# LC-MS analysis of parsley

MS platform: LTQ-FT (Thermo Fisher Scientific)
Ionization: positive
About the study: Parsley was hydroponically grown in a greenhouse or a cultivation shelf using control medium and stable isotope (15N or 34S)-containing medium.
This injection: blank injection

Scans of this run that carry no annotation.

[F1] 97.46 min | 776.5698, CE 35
major [>25%]: m/z 759.4240,758.5983
minor [<25%]: m/z 740.5966,729.2007,717.0589,715.1351,676.5436,671.3560,646.2978,591.4832,543.5945,539.4984,523.3411,503.2828,495.4081,441.2552,429.2499,407.2157,397.2920,353.1667,309.1378,300.9548,265.1753,257.1027

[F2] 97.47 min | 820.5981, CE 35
major [>25%]: m/z 803.5634,802.8447,635.4426
minor [<25%]: m/z 801.8876,784.3702,776.8312,774.6293,770.4990,759.6971,749.7426,730.2032,723.3676,699.3845,696.9709,694.4567,679.5355,639.4878,626.5262,617.5048,591.3875,525.8944,485.1906,451.5040,396.9332,388.6501,353.2727,301.1000,257.0233

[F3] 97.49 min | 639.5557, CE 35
major [>25%]: m/z 622.6389,621.4941,406.9872,389.2769,387.1838
minor [<25%]: m/z 612.5593,611.5490,603.7665,594.9710,591.2236,580.8817,580.1108,524.4990,408.0148,406.3039,404.6835,390.3883,388.0908,371.3912,370.2653,369.4158,319.3257,311.3628,289.1961,283.2545,219.1122,215.1000,205.0358

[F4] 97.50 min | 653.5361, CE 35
major [>25%]: m/z 635.6771,635.0419
minor [<25%]: m/z 637.5403,636.5682,621.3613,618.4548,617.7446,611.5634,607.6306,599.6916,568.4409,556.6932,493.7177,471.5186,443.5059,417.4456,406.7682,404.6501,403.3979,401.3273,389.3386,387.3998,383.2902,323.2774

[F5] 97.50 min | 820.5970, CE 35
major [>25%]: m/z 803.3956
minor [<25%]: m/z 804.1518,802.7548,801.8598,783.7792,775.5927,773.8843,763.5420,759.3824,732.8638,720.9245,717.4031,715.6461,704.3632,697.1962,673.0363,671.2836,650.3946,647.3875,635.2996,539.6542,495.4581,485.5381,477.4371,439.5386,372.0172,309.0629,300.9122

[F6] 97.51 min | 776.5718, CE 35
major [>25%]: m/z 760.4019,759.3478
minor [<25%]: m/z 746.5380,741.8172,740.9297,717.9792,715.2801,701.6761,689.6978,660.1774,605.4633,598.1922,592.6021,591.3099,584.6744,539.7098,521.2996,519.3758,511.1194,477.2727,353.2838,337.1788,310.1920,309.1826,301.1812,272.7568,265.0180,257.0988

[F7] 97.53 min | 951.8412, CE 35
major [>25%]: m/z 935.9377,697.6441
minor [<25%]: m/z 934.5827,933.8833,933.0867,915.6050,905.0506,846.1404,782.8804,719.4380,701.5350,683.4759,621.8530,449.2933,431.2110

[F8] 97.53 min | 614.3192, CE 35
major [>25%]: m/z 597.4992,596.5573,595.4832,568.4715,567.5552,565.2796,525.5269,415.3482,265.1702
minor [<25%]: m/z 599.1513,582.0010,578.6540,577.9630,569.2492,554.9925,553.5833,551.5340,542.3679,523.2861,510.7014,475.7479,467.5027,454.3423,404.4330,358.3659,327.3319,307.2593,221.0468

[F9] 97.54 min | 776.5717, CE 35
major [>25%]: m/z 760.4431,759.3886
minor [<25%]: m/z 768.2733,741.3903,736.0156,723.3185,717.7239,716.5973,715.4634,691.6638,592.3758,591.2537,589.4517,559.6958,548.5482,533.4249,510.3497,504.3846,486.5669,477.3987,476.7003,397.0740,353.1326,309.1422,302.0971,258.1550,257.1902,249.1803

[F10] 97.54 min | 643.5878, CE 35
major [>25%]: m/z 627.4370,625.6859,459.2623
minor [<25%]: m/z 626.6447,617.4999,609.4391,608.6989,607.3497,598.2140,595.2788,587.0035,585.7128,567.3832,566.3130,554.3903,548.8797,523.1263,517.5648,431.6951,428.4390,424.2493,415.4237,391.3553,371.3981,327.1712,325.4050,301.2932,211.2343

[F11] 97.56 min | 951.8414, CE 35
major [>25%]: m/z 935.7722
minor [<25%]: m/z 934.5930,933.8449,932.9247,919.8819,915.0181,781.8038,701.7062,701.0894,698.7830,697.7435,697.1148,682.8427,588.9333,431.1472

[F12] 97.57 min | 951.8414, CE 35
major [>25%]: m/z 937.9588,936.7684,698.7250
minor [<25%]: m/z 935.7498,934.5938,921.7498,894.3393,849.3981,837.9124,815.3603,786.5872,783.0764,702.4786,701.2181,697.5350,683.3254,657.4909,515.4933,465.1330,451.2655,448.0839,433.2885,432.3282,431.3688
